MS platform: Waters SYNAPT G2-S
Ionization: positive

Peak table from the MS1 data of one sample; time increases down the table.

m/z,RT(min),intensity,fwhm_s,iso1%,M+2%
165.140,11.20,3.0e2,64,-,-
271.152,11.28,1.2e3,213,-,-
354.284,11.28,9.2e2,68,-,-
294.938,11.28,7.1e2,81,-,-
761.563,11.28,6.1e2,28,31,-
376.217,11.28,4.2e2,222,-,-
792.769,11.28,3.5e2,48,-,-
181.095,11.28,3.5e2,51,-,-
771.608,11.28,3.4e2,36,-,-
504.849,11.28,3.4e2,68,-,-
265.141,11.28,3.3e2,44,-,-
126.067,11.28,3.1e2,64,-,-
251.125,11.28,2.8e2,44,-,-
383.315,11.28,2.4e2,33,-,-
245.100,11.34,1.3e3,241,-,-
271.188,11.34,1.1e3,242,-,-
367.151,11.34,8.3e2,23,-,-
566.887,11.34,7.5e2,93,-,-
227.127,11.34,6.2e2,99,-,-
443.305,11.34,5.0e2,41,-,-
347.130,11.34,5.0e2,190,-,-
194.131,11.34,4.6e2,28,-,-
337.234,11.34,4.5e2,129,-,-
293.172,11.34,3.7e2,88,-,-
192.139,11.34,3.6e2,112,-,-
624.847,11.34,3.3e2,101,-,-
362.149,11.34,3.3e2,76,-,-
252.126,11.34,2.0e2,33,-,-
236.165,11.42,5.7e2,43,-,-
302.079,11.42,5.2e2,84,-,-
165.103,11.42,4.7e2,197,-,-
614.809,11.42,4.6e2,84,-,-
818.674,11.42,3.8e2,93,-,-
164.143,11.42,3.7e2,154,-,-
766.758,11.42,3.4e2,144,-,-
124.076,11.42,3.3e2,96,-,-
349.182,11.42,3.0e2,33,-,-
231.135,11.42,2.7e2,28,-,-
262.114,11.42,2.6e2,28,-,-
377.180,11.42,2.5e2,36,-,-
282.280,11.42,1.8e2,36,-,-
509.323,11.47,1.6e3,20,-,-
136.087,11.47,6.6e2,84,-,-
133.077,11.47,4.5e2,188,-,-
733.537,11.47,4.0e2,33,-,-
189.052,11.47,3.6e2,101,-,-
259.095,11.47,3.5e2,89,-,-
164.107,11.47,3.1e2,76,-,-
204.124,11.47,3.0e2,28,-,-
366.140,11.53,5.3e2,152,-,-
556.859,11.53,3.7e2,101,-,-
845.692,11.53,3.7e2,104,-,-
422.882,11.53,3.2e2,48,-,-
130.160,11.53,3.1e2,116,-,-
235.131,11.53,3.0e2,112,-,-
698.776,11.53,2.7e2,56,-,-
335.218,11.53,2.6e2,36,-,-
677.437,11.61,1.3e3,13,-,-
286.951,11.61,4.7e2,153,-,-
520.819,11.61,4.1e2,162,-,-
259.153,11.61,3.9e2,97,-,-
174.090,11.61,3.6e2,84,-,-
255.058,11.61,3.6e2,56,-,-
178.099,11.61,3.4e2,44,-,-
454.829,11.61,3.4e2,91,-,-
191.030,11.61,3.3e2,56,-,-
834.749,11.61,3.0e2,51,-,-
329.158,11.61,2.4e2,20,-,-
465.174,11.61,2.4e2,20,-,-
691.499,11.61,2.3e2,43,-,-
714.749,11.61,2.0e2,51,-,-
150.103,11.67,8.9e2,31,-,-
637.967,11.67,7.1e2,16,-,-
441.107,11.67,4.1e2,36,-,-
138.091,11.67,3.8e2,117,-,-
336.838,11.67,3.5e2,68,-,-
249.050,11.67,3.5e2,25,-,-
817.662,11.67,3.4e2,44,-,-
726.779,11.67,3.1e2,36,-,-
166.086,11.67,2.6e2,20,-,-
204.149,11.67,2.4e2,64,-,-
506.842,11.67,2.1e2,40,-,-
425.133,11.75,6.5e2,44,-,-
389.095,11.75,6.5e2,36,-,-
530.849,11.75,5.2e2,92,-,-
377.124,11.75,3.3e2,25,-,-
184.111,11.75,3.3e2,88,-,-
740.753,11.75,2.9e2,56,-,-
677.476,11.75,2.7e2,40,-,-
373.120,11.80,1.8e3,36,16,-
230.248,11.80,1.3e3,213,-,-
111.092,11.80,9.4e2,225,-,-
136.022,11.80,6.7e2,23,-,-
430.388,11.80,3.8e2,107,-,-
761.570,11.80,3.5e2,72,-,-
546.821,11.80,3.3e2,60,-,-
338.108,11.80,3.3e2,36,-,-
493.120,11.80,3.2e2,25,-,-
141.067,11.80,2.9e2,25,-,-
784.746,11.80,2.7e2,25,-,-
141.102,11.80,2.5e2,36,-,-
249.145,11.80,2.4e2,16,-,-
251.046,11.80,2.2e2,40,-,-
388.392,11.80,2.1e2,36,-,-
551.632,11.80,2.0e2,36,-,-
233.078,11.88,1.1e3,246,-,-
469.328,11.88,1.1e3,20,-,-
485.303,11.88,9.4e2,20,-,-
285.204,11.88,7.3e2,140,-,-
168.114,11.88,2.9e2,28,-,-
179.064,11.94,1.4e3,241,-,-
215.089,11.94,8.8e2,214,-,-
421.233,11.94,4.7e2,109,-,-
313.161,11.94,3.9e2,76,-,-
682.800,11.94,3.7e2,88,-,-
672.767,11.94,3.5e2,25,-,-
136.076,11.94,3.4e2,69,-,-
132.081,11.94,2.7e2,79,-,-
429.318,11.94,2.7e2,28,-,-
126.086,11.94,2.4e2,48,-,-
140.069,12.00,6.4e2,101,-,-
149.108,12.00,6.1e2,109,-,-
838.832,12.00,2.7e2,56,-,-
355.071,12.08,8.1e2,16,-,-
355.152,12.08,7.5e2,25,-,-
148.112,12.08,7.1e2,271,-,-
175.097,12.08,3.8e2,61,-,-
449.200,12.08,3.6e2,40,-,-
258.135,12.08,3.5e2,25,-,-
155.154,12.08,3.3e2,60,-,-
190.109,12.08,2.8e2,41,-,-
342.269,12.08,2.3e2,36,-,-
574.831,12.08,2.0e2,36,-,-
533.219,12.08,1.9e2,28,-,-
271.116,12.14,4.8e2,31,-,-
152.083,12.14,3.7e2,112,-,-
845.704,12.14,3.4e2,56,-,-
166.121,12.14,2.4e2,76,-,-
705.131,12.21,2.3e3,16,67,38
175.133,12.21,5.9e2,96,-,-
290.074,12.21,5.3e2,204,-,-
139.123,12.21,5.0e2,51,-,-
333.334,12.21,3.5e2,53,-,-
789.624,12.21,2.4e2,44,-,-
327.382,12.21,2.1e2,41,-,-
234.222,12.21,2.1e2,31,-,-
176.142,12.21,2.0e2,33,-,-
457.350,12.21,1.7e2,21,-,-
138.103,12.27,1.3e3,222,-,-
109.077,12.27,8.5e2,237,-,-
174.103,12.27,4.3e2,133,-,-
180.111,12.27,3.5e2,31,-,-
266.843,12.27,2.5e2,53,-,-
834.747,12.27,2.2e2,20,-,-
391.157,12.27,2.0e2,48,-,-
123.092,12.35,1.8e3,238,-,-
261.131,12.35,1.3e3,242,-,-
114.067,12.35,6.2e2,60,-,-
114.894,12.35,5.9e2,149,-,-
280.097,12.35,5.2e2,247,-,-
166.109,12.35,4.7e2,81,-,-
260.897,12.35,4.4e2,88,-,-
421.147,12.35,3.8e2,101,-,-
124.923,12.35,3.8e2,104,-,-
342.861,12.35,3.5e2,36,-,-
802.786,12.35,3.4e2,68,-,-
245.114,12.35,3.4e2,48,-,-
658.793,12.35,3.4e2,31,-,-
241.178,12.35,3.2e2,120,-,-
300.881,12.35,3.0e2,36,-,-
181.107,12.35,3.0e2,25,-,-
166.085,12.35,2.8e2,31,-,-
231.134,12.35,2.7e2,28,-,-
376.256,12.35,2.1e2,28,-,-
125.108,12.41,1.5e3,234,-,-
452.836,12.41,6.8e2,44,-,-
333.095,12.41,6.4e2,104,-,-
283.225,12.41,5.9e2,56,-,-
193.133,12.41,5.1e2,73,-,-
550.629,12.41,4.7e2,84,-,-
191.129,12.41,3.9e2,112,-,-
756.727,12.41,2.5e2,20,-,-
257.098,12.41,2.3e2,25,-,-
291.155,12.41,2.3e2,53,-,-
231.252,12.41,2.2e2,44,-,-
130.066,12.47,8.5e2,160,-,-
231.121,12.47,6.7e2,250,-,-
530.843,12.47,5.2e2,31,-,-
317.137,12.47,5.1e2,48,-,-
650.852,12.47,5.1e2,33,-,-
221.163,12.47,3.3e2,96,-,-
359.203,12.47,3.3e2,48,-,-
312.261,12.47,2.7e2,81,-,-
204.113,12.47,2.5e2,48,-,-
395.241,12.47,2.2e2,25,-,-
122.097,12.55,1.7e3,246,-,-
162.103,12.55,1.0e3,222,-,-
152.119,12.55,8.3e2,229,-,-
189.052,12.55,4.2e2,41,-,-
154.098,12.55,3.0e2,177,-,-
